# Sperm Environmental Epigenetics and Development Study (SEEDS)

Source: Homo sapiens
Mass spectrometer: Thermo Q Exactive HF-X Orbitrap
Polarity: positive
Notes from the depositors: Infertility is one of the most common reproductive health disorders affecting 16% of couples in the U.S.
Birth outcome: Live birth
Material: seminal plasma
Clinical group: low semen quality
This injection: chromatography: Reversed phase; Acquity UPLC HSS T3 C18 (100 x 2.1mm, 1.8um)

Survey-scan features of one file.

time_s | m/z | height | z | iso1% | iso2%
1092 | 167.9787 | 1.2e6 | - | - | -
1096 | 266.9984 | 4.0e6 | - | - | -
1097 | 129.0304 | 2.5e7 | - | - | -
1097 | 96.0421 | 6.1e6 | - | - | -
1097 | 208.0115 | 5.8e6 | - | - | -
1097 | 645.5436 | 2.6e6 | - | - | -
1099 | 153.0058 | 2.7e7 | - | - | -
1099 | 239.1618 | 4.9e6 | - | - | -
1102 | 167.9790 | 1.5e6 | - | - | -
1104 | 394.7655 | 2.6e6 | - | - | -
1104 | 394.2667 | 2.6e6 | - | - | -
1104 | 784.5862 | 2.3e6 | 1 | 55 | -
1104 | 166.9811 | 2.2e6 | - | - | -
1104 | 393.2663 | 1.7e6 | - | - | -
1105 | 731.6071 | 1.5e7 | 1 | 46 | 11
1107 | 753.5889 | 2.1e7 | 1 | 46 | 12
1107 | 814.5733 | 2.1e7 | - | - | -
1107 | 792.5913 | 1.1e7 | 1 | 46 | -
1107 | 806.5682 | 2.9e6 | 1 | 56 | -
1107 | 184.0735 | 2.6e6 | - | - | -
1108 | 734.5703 | 2.4e7 | 1 | 44 | -
1108 | 750.5440 | 2.2e7 | 1 | 47 | -
1108 | 772.5261 | 5.8e6 | 1 | 36 | -
1108 | 553.4598 | 3.1e6 | - | - | -
1108 | 140.0684 | 3.0e6 | - | - | -
1108 | 91.0543 | 2.5e6 | - | - | -
1108 | 95.0856 | 2.3e6 | - | - | -
1108 | 877.7272 | 1.8e6 | - | - | -
1111 | 130.9797 | 1.6e7 | - | - | -
1113 | 167.9880 | 8.5e6 | - | - | -
1113 | 757.6227 | 2.3e6 | - | - | -
1114 | 478.3295 | 3.5e6 | - | - | -
1114 | 409.2550 | 3.2e6 | - | - | -
1116 | 760.5859 | 2.1e7 | 1 | 46 | 13
1116 | 782.5680 | 1.1e7 | 1 | 46 | 11
1116 | 407.7558 | 1.5e6 | - | - | -
1118 | 585.4496 | 2.9e6 | - | - | -
1119 | 129.0304 | 2.7e7 | - | - | -
1121 | 134.9587 | 2.5e7 | - | - | -
1121 | 123.9829 | 1.5e7 | - | - | -
1121 | 123.9931 | 1.4e7 | - | - | -
1121 | 167.9879 | 1.0e7 | - | - | -
1121 | 166.9880 | 4.2e6 | - | - | -
1122 | 151.0054 | 2.1e7 | - | - | -
1122 | 726.5444 | 2.6e6 | - | - | -
1124 | 150.9701 | 1.4e6 | - | - | -
1124 | 168.9761 | 1.1e6 | - | - | -
1126 | 134.9587 | 2.8e7 | - | - | -
1126 | 133.0347 | 1.7e7 | - | - | -
1126 | 744.5549 | 1.6e6 | - | - | -
1127 | 808.5840 | 2.1e6 | 1 | 36 | -
1129 | 786.6018 | 4.8e6 | 1 | 44 | 15
1130 | 778.6177 | 1.0e7 | 1 | 51 | -
1132 | 588.5332 | 6.9e6 | 1 | 33 | -
1132 | 168.9774 | 1.8e6 | - | - | -
1135 | 166.9809 | 2.8e6 | - | - | -
1135 | 526.3144 | 1.5e6 | - | - | -
1135 | 647.4593 | 1.5e6 | - | - | -
1135 | 902.7305 | 9.3e5 | - | - | -
1137 | 702.5439 | 1.1e7 | - | - | -
1137 | 167.9791 | 1.3e6 | - | - | -
1140 | 129.0303 | 2.8e7 | - | - | -
1140 | 167.9879 | 9.9e6 | - | - | -
1140 | 167.9787 | 1.3e6 | - | - | -
1143 | 685.4363 | 2.1e7 | 1 | 51 | -
1143 | 663.4544 | 1.1e7 | 1 | 44 | -
1143 | 812.6179 | 1.4e6 | - | - | -
1145 | 759.6383 | 1.9e7 | 1 | 48 | 13
1145 | 184.0736 | 1.7e6 | - | - | -
1146 | 781.6204 | 1.0e7 | 1 | 47 | -
1146 | 408.2822 | 2.7e6 | 2 | 82 | -
1146 | 407.2821 | 2.0e6 | - | - | -
1146 | 424.2953 | 1.5e6 | - | - | -
1151 | 167.9785 | 1.2e6 | - | - | -
1153 | 123.9829 | 1.9e7 | - | - | -
1153 | 728.5599 | 1.4e6 | - | - | -
1153 | 168.9764 | 1.1e6 | - | - | -
1159 | 151.0054 | 2.8e7 | - | - | -
1159 | 672.6274 | 3.4e6 | 1 | 42 | -
1161 | 170.9780 | 2.2e7 | - | - | -
1161 | 788.6175 | 3.5e6 | 1 | 38 | -
1161 | 785.6542 | 2.9e6 | 1 | 38 | -
1161 | 421.7898 | 1.0e6 | - | - | -
1161 | 421.2901 | 9.4e5 | - | - | -
1162 | 746.5705 | 2.3e6 | - | - | -
1164 | 133.0347 | 2.7e7 | - | - | -
